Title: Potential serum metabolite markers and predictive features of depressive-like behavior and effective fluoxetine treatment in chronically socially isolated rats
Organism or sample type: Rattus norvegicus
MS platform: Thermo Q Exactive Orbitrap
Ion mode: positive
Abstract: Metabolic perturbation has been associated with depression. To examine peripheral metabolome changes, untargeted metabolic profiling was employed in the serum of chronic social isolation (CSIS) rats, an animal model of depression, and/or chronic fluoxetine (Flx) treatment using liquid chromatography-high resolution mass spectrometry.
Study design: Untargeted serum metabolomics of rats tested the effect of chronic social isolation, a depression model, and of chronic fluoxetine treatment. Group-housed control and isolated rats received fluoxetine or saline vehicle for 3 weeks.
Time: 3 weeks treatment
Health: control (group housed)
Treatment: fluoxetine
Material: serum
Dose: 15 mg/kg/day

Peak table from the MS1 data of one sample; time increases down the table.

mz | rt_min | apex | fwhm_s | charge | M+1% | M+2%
66.034 | 3.87 | 1.1e5 | 20 | - | - | -
221.128 | 3.93 | 1.4e6 | 16 | - | - | -
115.050 | 3.93 | 8.2e5 | 26 | - | - | -
191.063 | 3.93 | 3.6e5 | 16 | - | - | -
205.078 | 3.93 | 3.5e5 | 13 | - | - | -
222.096 | 3.93 | 3.4e5 | 23 | - | - | -
122.096 | 3.93 | 2.8e5 | 39 | - | - | -
132.068 | 3.93 | 1.7e5 | 13 | - | - | -
149.029 | 3.93 | 1.4e5 | 13 | - | - | -
65.038 | 3.93 | 9.9e4 | 26 | - | - | -
90.055 | 3.98 | 8.0e5 | 48 | - | - | -
112.050 | 3.98 | 7.7e5 | 16 | - | - | -
154.061 | 3.98 | 4.4e5 | 13 | - | - | -
83.052 | 3.98 | 1.3e5 | 29 | - | - | -
70.065 | 3.98 | 9.2e4 | 59 | - | - | -
240.079 | 4.03 | 9.9e5 | 13 | - | - | -
238.140 | 4.03 | 7.3e5 | 13 | - | - | -
83.057 | 4.03 | 3.9e5 | 32 | - | - | -
151.031 | 4.09 | 1.5e6 | 13 | - | - | -
219.094 | 4.09 | 1.4e6 | 10 | - | - | -
239.089 | 4.09 | 1.2e6 | 10 | - | - | -
60.023 | 4.09 | 1.2e6 | 13 | - | - | -
140.026 | 4.09 | 1.1e6 | 10 | - | - | -
115.053 | 4.09 | 1.0e6 | 16 | - | - | -
141.010 | 4.09 | 1.0e6 | 13 | - | - | -
129.070 | 4.09 | 9.8e5 | 13 | - | - | -
167.007 | 4.09 | 9.7e5 | 13 | - | - | -
154.077 | 4.09 | 8.6e5 | 10 | - | - | -
670.246 | 4.09 | 8.4e5 | 13 | - | - | -
153.069 | 4.09 | 8.2e5 | 13 | - | - | -
143.085 | 4.09 | 5.9e5 | 13 | - | - | -
168.080 | 4.09 | 5.6e5 | 13 | - | - | -
144.093 | 4.09 | 4.6e5 | 10 | - | - | -
672.242 | 4.09 | 4.1e5 | 13 | - | - | -
138.994 | 4.09 | 4.1e5 | 10 | - | - | -
130.077 | 4.09 | 4.0e5 | 10 | - | - | -
248.083 | 4.09 | 3.7e5 | 10 | - | - | -
177.046 | 4.09 | 3.6e5 | 19 | - | - | -
142.023 | 4.09 | 3.4e5 | 10 | - | - | -
143.007 | 4.09 | 3.2e5 | 10 | - | - | -
172.088 | 4.09 | 2.5e5 | 10 | - | - | -
116.057 | 4.09 | 2.4e5 | 10 | - | - | -
149.015 | 4.09 | 2.3e5 | 10 | - | - | -
181.053 | 4.09 | 2.0e5 | 19 | - | - | -
101.037 | 4.09 | 1.9e5 | 13 | - | - | -
182.036 | 4.09 | 1.8e5 | 13 | - | - | -
60.274 | 4.09 | 1.6e5 | 10 | - | - | -
85.067 | 4.09 | 1.3e5 | 33 | - | - | -
89.038 | 4.09 | 1.2e5 | 16 | - | - | -
418.388 | 4.14 | 5.1e5 | 13 | - | - | -
137.014 | 4.14 | 2.7e5 | 13 | - | - | -
170.096 | 4.14 | 1.2e5 | 13 | - | - | -
449.246 | 4.19 | 3.6e5 | 13 | - | - | -
74.059 | 4.19 | 7.6e4 | 26 | - | - | -
517.329 | 4.25 | 9.4e5 | 16 | 1 | 36 | -
104.107 | 4.25 | 5.3e5 | 13 | 1 | 10 | -
230.175 | 4.25 | 3.0e5 | 16 | - | - | -
184.169 | 4.25 | 7.7e4 | 13 | - | - | -
144.982 | 4.30 | 1.3e6 | 23 | - | - | -
500.303 | 4.30 | 8.8e5 | 23 | 1 | 34 | -
60.045 | 4.30 | 6.3e5 | 26 | - | - | -
205.133 | 4.30 | 5.8e5 | 13 | - | - | -
232.154 | 4.30 | 5.7e5 | 17 | - | - | -
464.282 | 4.30 | 5.4e5 | 23 | 1 | 38 | -
342.335 | 4.30 | 4.0e5 | 30 | 1 | 16 | -
482.292 | 4.30 | 3.0e5 | 17 | - | - | -
531.308 | 4.30 | 2.5e5 | 17 | - | - | -
370.367 | 4.30 | 2.0e5 | 20 | 1 | 23 | -
372.346 | 4.30 | 1.8e5 | 13 | - | - | -
522.284 | 4.30 | 1.8e5 | 13 | - | - | -
150.055 | 4.30 | 1.8e5 | 33 | - | - | -
647.338 | 4.30 | 1.4e5 | 17 | - | - | -
219.174 | 4.30 | 1.0e5 | 17 | - | - | -
146.060 | 4.30 | 8.7e4 | 13 | - | - | -
401.261 | 4.30 | 8.4e4 | 17 | - | - | -
83.040 | 4.30 | 8.1e4 | 36 | - | - | -
368.351 | 4.30 | 7.8e4 | 36 | - | - | -
82.042 | 4.30 | 6.4e4 | 149 | - | - | -
103.063 | 4.30 | 6.0e4 | 20 | - | - | -
152.107 | 4.30 | 5.0e4 | 17 | - | - | -
400.114 | 4.36 | 3.1e5 | 30 | 1 | 22 | 31
267.116 | 4.36 | 2.3e5 | 20 | - | - | -
194.117 | 4.36 | 9.4e4 | 17 | - | - | -
162.055 | 4.36 | 8.8e4 | 17 | - | - | -
235.089 | 4.36 | 7.8e4 | 20 | - | - | -
233.113 | 4.36 | 7.8e4 | 17 | - | - | -
293.131 | 4.36 | 5.7e4 | 23 | - | - | -
132.080 | 4.36 | 5.6e4 | 17 | - | - | -
368.314 | 4.36 | 4.3e4 | 20 | - | - | -
148.045 | 4.36 | 3.9e4 | 23 | - | - | -
109.071 | 4.36 | 2.8e4 | 116 | - | - | -
188.200 | 4.41 | 7.4e5 | 13 | - | - | -
116.070 | 4.41 | 5.8e5 | 13 | - | - | -
258.278 | 4.41 | 5.5e5 | 17 | - | - | -
256.262 | 4.41 | 4.6e5 | 13 | - | - | -
68.567 | 4.41 | 3.2e5 | 17 | - | - | -
79.573 | 4.41 | 1.9e5 | 13 | - | - | -
366.335 | 4.41 | 1.7e5 | 23 | - | - | -
137.045 | 4.41 | 1.0e5 | 13 | - | - | -
251.076 | 4.41 | 9.7e4 | 13 | - | - | -
240.195 | 4.41 | 7.1e4 | 20 | - | - | -
300.289 | 4.41 | 5.9e4 | 13 | - | - | -
229.118 | 4.41 | 5.8e4 | 17 | - | - | -
83.041 | 4.41 | 5.7e4 | 17 | - | - | -
63.044 | 4.41 | 3.7e4 | 49 | - | - | -
71.060 | 4.41 | 2.9e4 | 116 | - | - | -
423.230 | 4.47 | 4.0e5 | 13 | - | - | -
132.044 | 4.47 | 2.6e5 | 33 | - | - | -
274.293 | 4.47 | 2.4e5 | 17 | - | - | -
462.414 | 4.47 | 1.8e5 | 17 | - | - | -
265.128 | 4.47 | 1.2e5 | 17 | - | - | -
416.372 | 4.47 | 9.2e4 | 26 | - | - | -
515.314 | 4.47 | 7.6e4 | 36 | - | - | -
247.038 | 4.47 | 7.2e4 | 13 | - | - | -
83.052 | 4.52 | 9.4e4 | 30 | - | - | -
83.068 | 4.52 | 8.2e4 | 26 | - | - | -
260.258 | 4.52 | 7.8e4 | 26 | - | - | -
334.294 | 4.58 | 1.2e6 | 17 | - | - | -
138.127 | 4.58 | 7.9e5 | 17 | 1 | 10 | -
434.383 | 4.58 | 6.0e5 | 13 | 1 | 28 | -
449.246 | 4.58 | 4.3e5 | 17 | - | - | -
423.194 | 4.58 | 2.6e5 | 27 | - | - | -
329.109 | 4.58 | 2.1e5 | 23 | - | - | -
106.065 | 4.58 | 2.0e5 | 13 | - | - | -
268.103 | 4.58 | 1.3e5 | 13 | - | - | -
196.169 | 4.58 | 1.3e5 | 27 | - | - | -
285.143 | 4.58 | 1.1e5 | 13 | - | - | -
267.133 | 4.58 | 9.2e4 | 27 | - | - | -
414.356 | 4.58 | 7.6e4 | 23 | - | - | -
279.115 | 4.58 | 7.3e4 | 17 | - | - | -
228.232 | 4.58 | 6.7e4 | 13 | - | - | -
83.049 | 4.58 | 3.4e4 | 43 | - | - | -
480.276 | 4.58 | 3.2e4 | 33 | - | - | -
150.127 | 4.63 | 1.7e5 | 17 | - | - | -
312.129 | 4.63 | 1.3e5 | 13 | - | - | -
317.185 | 4.63 | 8.9e4 | 40 | - | - | -
151.123 | 4.63 | 6.5e4 | 33 | - | - | -
180.088 | 4.63 | 5.6e4 | 13 | - | - | -
134.042 | 4.63 | 2.9e4 | 17 | - | - | -
134.070 | 4.63 | 2.5e4 | 20 | - | - | -
175.086 | 4.69 | 1.4e6 | 23 | 1 | 11 | -
248.069 | 4.74 | 1.3e6 | 23 | 1 | 10 | 5
151.086 | 4.74 | 1.1e6 | 23 | 1 | 8 | -
708.140 | 4.74 | 8.3e5 | 20 | 1 | 31 | 17
478.105 | 4.74 | 6.4e5 | 20 | 1 | 17 | 12
118.065 | 4.74 | 4.4e5 | 26 | - | - | -
231.043 | 4.74 | 4.1e5 | 23 | 1 | 6 | -
136.039 | 4.74 | 3.1e5 | 16 | - | - | -
106.065 | 4.74 | 2.9e5 | 10 | 1 | 9 | -
461.078 | 4.74 | 2.4e5 | 20 | 1 | 20 | -
202.216 | 4.74 | 2.3e5 | 10 | - | - | -
366.335 | 4.74 | 1.9e5 | 13 | - | - | -
154.049 | 4.74 | 1.6e5 | 20 | - | - | -
135.057 | 4.74 | 1.1e5 | 23 | - | - | -
157.076 | 4.74 | 9.7e4 | 23 | - | - | -
691.113 | 4.74 | 8.7e4 | 20 | - | - | -
133.052 | 4.74 | 8.6e4 | 26 | - | - | -
237.093 | 4.74 | 8.5e4 | 26 | - | - | -
331.212 | 4.74 | 5.7e4 | 16 | - | - | -
247.086 | 4.74 | 5.5e4 | 13 | - | - | -
281.094 | 4.74 | 4.7e4 | 30 | - | - | -
116.049 | 4.74 | 4.2e4 | 23 | - | - | -
215.995 | 4.74 | 4.1e4 | 13 | - | - | -
462.266 | 4.74 | 4.1e4 | 23 | - | - | -
265.096 | 4.74 | 4.0e4 | 16 | - | - | -
194.092 | 4.74 | 3.5e4 | 20 | - | - | -
242.247 | 4.74 | 3.5e4 | 20 | - | - | -
838.146 | 4.74 | 3.1e4 | 16 | - | - | -
121.039 | 4.80 | 2.4e5 | 13 | - | - | -
182.154 | 4.80 | 2.2e5 | 16 | - | - | -
184.096 | 4.80 | 1.8e5 | 20 | - | - | -
209.072 | 4.80 | 1.2e5 | 16 | - | - | -
297.101 | 4.80 | 1.1e5 | 26 | - | - | -
234.006 | 4.80 | 1.0e5 | 16 | - | - | -
498.287 | 4.80 | 8.7e4 | 30 | - | - | -
378.078 | 4.80 | 4.3e4 | 30 | - | - | -
251.032 | 4.80 | 4.3e4 | 16 | - | - | -
156.042 | 4.80 | 4.2e4 | 30 | - | - | -
159.124 | 4.80 | 3.2e4 | 23 | - | - | -
713.094 | 4.80 | 3.2e4 | 13 | - | - | -
140.047 | 4.80 | 3.2e4 | 13 | - | - | -
84.058 | 4.85 | 4.5e5 | 33 | - | - | -
372.346 | 4.85 | 2.1e5 | 16 | 1 | 25 | -
137.045 | 4.85 | 1.6e5 | 13 | - | - | -
83.069 | 4.85 | 8.9e4 | 20 | - | - | -
176.164 | 4.85 | 4.9e4 | 16 | - | - | -
220.081 | 4.85 | 4.2e4 | 26 | - | - | -
378.320 | 4.91 | 2.5e5 | 20 | 1 | 20 | -
370.330 | 4.91 | 1.6e5 | 23 | 1 | 25 | -
280.153 | 4.91 | 1.6e5 | 13 | - | - | -
214.016 | 4.91 | 9.6e4 | 30 | - | - | -
308.116 | 4.91 | 9.2e4 | 16 | - | - | -
200.200 | 4.91 | 8.5e4 | 16 | - | - | -
125.107 | 4.91 | 7.5e4 | 16 | - | - | -
245.091 | 4.91 | 7.4e4 | 33 | - | - | -
296.115 | 4.91 | 5.5e4 | 13 | - | - | -
521.084 | 4.91 | 4.7e4 | 17 | - | - | -
405.183 | 4.91 | 4.1e4 | 16 | - | - | -
278.105 | 4.91 | 3.7e4 | 20 | - | - | -
352.320 | 4.91 | 2.6e4 | 23 | - | - | -
